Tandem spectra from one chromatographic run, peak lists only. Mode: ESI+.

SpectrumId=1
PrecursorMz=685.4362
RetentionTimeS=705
    Peak m/z    rel. int.
-------------------------
    683.4598            6
    685.4357         1000

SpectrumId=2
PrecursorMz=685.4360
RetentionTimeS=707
    Peak m/z    rel. int.
-------------------------
    685.4363         1000

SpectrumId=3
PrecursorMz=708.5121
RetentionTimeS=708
    Peak m/z    rel. int.
-------------------------
    197.0793           32
    439.2022          111
    440.2116           58
    495.2661          598
    496.2688          196
    497.2708           37
    551.2417           38
    551.3293          993
    552.3335          341
    553.3376           62
    607.3909         1000
    608.3939          418
    609.3990          118
    663.4547          807
    664.4578          410
    665.4641          147
    687.4726           35
    705.4869           36
    705.8029           44

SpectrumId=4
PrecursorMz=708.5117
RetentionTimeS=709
    Peak m/z    rel. int.
-------------------------
    123.0421           56
    425.2141           78
    439.2055          103
    495.2667          496
    496.2731          289
    551.3279         1000
    552.3324          336
    553.3350          122
    607.3917          852
    608.3892          327
    609.4008           62
    663.4546          862
    664.4597          313
    665.4411           57
    686.1116           72
    686.4612           59
    705.4557           66
    705.5009           78
    705.8126           78
    706.1375           54
    708.5038           75

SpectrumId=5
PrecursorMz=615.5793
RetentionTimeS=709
    Peak m/z    rel. int.
-------------------------
    615.4611           18
    615.5806         1000

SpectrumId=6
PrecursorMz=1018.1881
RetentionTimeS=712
    Peak m/z    rel. int.
-------------------------
    200.1198           54
    307.2680          105
    308.2649           63
    533.3342           60
   1015.1911           49
   1015.6735           85
   1018.1822         1000

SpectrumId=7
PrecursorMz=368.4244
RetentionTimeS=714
    Peak m/z    rel. int.
-------------------------
    179.1049           41
    324.3262           83
    368.4264         1000

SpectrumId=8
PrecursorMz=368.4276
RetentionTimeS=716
    Peak m/z    rel. int.
-------------------------
    135.0029           36
    324.3214           70
    368.4260         1000

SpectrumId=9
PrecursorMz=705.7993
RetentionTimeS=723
    Peak m/z    rel. int.
-------------------------
    475.2840           48
    481.3085           53
    495.2798           52
    510.8330           55
    533.3377           50
    539.3515           47
    607.3914           64
    663.4554           70
    690.7947           56
    705.7981         1000

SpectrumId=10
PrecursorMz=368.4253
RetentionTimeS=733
    Peak m/z    rel. int.
-------------------------
    324.3168           52
    368.4274         1000

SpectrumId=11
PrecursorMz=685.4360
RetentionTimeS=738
    Peak m/z    rel. int.
-------------------------
    685.3131           37
    685.4360         1000

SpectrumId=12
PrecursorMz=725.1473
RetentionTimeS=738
    Peak m/z    rel. int.
-------------------------
    425.2154           87
    585.4848           85
    586.4904           50
    685.4360         1000
    686.4378          396
    687.4336           55
    709.4728           69
    709.8129           65
    722.5055           50
    723.0091           50
    723.5686           52
    725.1481          687

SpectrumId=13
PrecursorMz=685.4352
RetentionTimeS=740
    Peak m/z    rel. int.
-------------------------
    685.3154           47
    685.4371         1000

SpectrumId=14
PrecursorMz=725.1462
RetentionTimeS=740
    Peak m/z    rel. int.
-------------------------
    425.2191           66
    443.3518           85
    475.2907           63
    481.8094           53
    585.4829           95
    685.4369          831
    686.4389          415
    687.4374           54
    709.4729           67
    722.5004           71
    723.6151           54
    725.1481         1000

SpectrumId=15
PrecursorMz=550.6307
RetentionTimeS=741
    Peak m/z    rel. int.
-------------------------
    298.3503           25
    550.6293         1000

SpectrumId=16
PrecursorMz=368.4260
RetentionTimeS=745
    Peak m/z    rel. int.
-------------------------
    324.3264           73
    368.4252         1000

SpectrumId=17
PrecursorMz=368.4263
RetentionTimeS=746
    Peak m/z    rel. int.
-------------------------
    135.0036           37
    324.3255           56
    368.4258         1000

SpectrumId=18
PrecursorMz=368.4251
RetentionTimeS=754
    Peak m/z    rel. int.
-------------------------
    324.3273          104
    325.3349           37
    368.4248         1000

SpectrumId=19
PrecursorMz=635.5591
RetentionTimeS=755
    Peak m/z    rel. int.
-------------------------
    633.4038           56
    633.4449           53
    635.5587         1000

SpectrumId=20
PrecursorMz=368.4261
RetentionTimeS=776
    Peak m/z    rel. int.
-------------------------
    324.3250          130
    368.4251         1000

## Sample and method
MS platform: maXis
Preparation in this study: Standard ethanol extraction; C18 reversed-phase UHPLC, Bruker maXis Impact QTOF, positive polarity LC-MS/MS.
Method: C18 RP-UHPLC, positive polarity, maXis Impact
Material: standard mix
Run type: standard
Study: GFOP - Food - Plate18 fermentedLQ
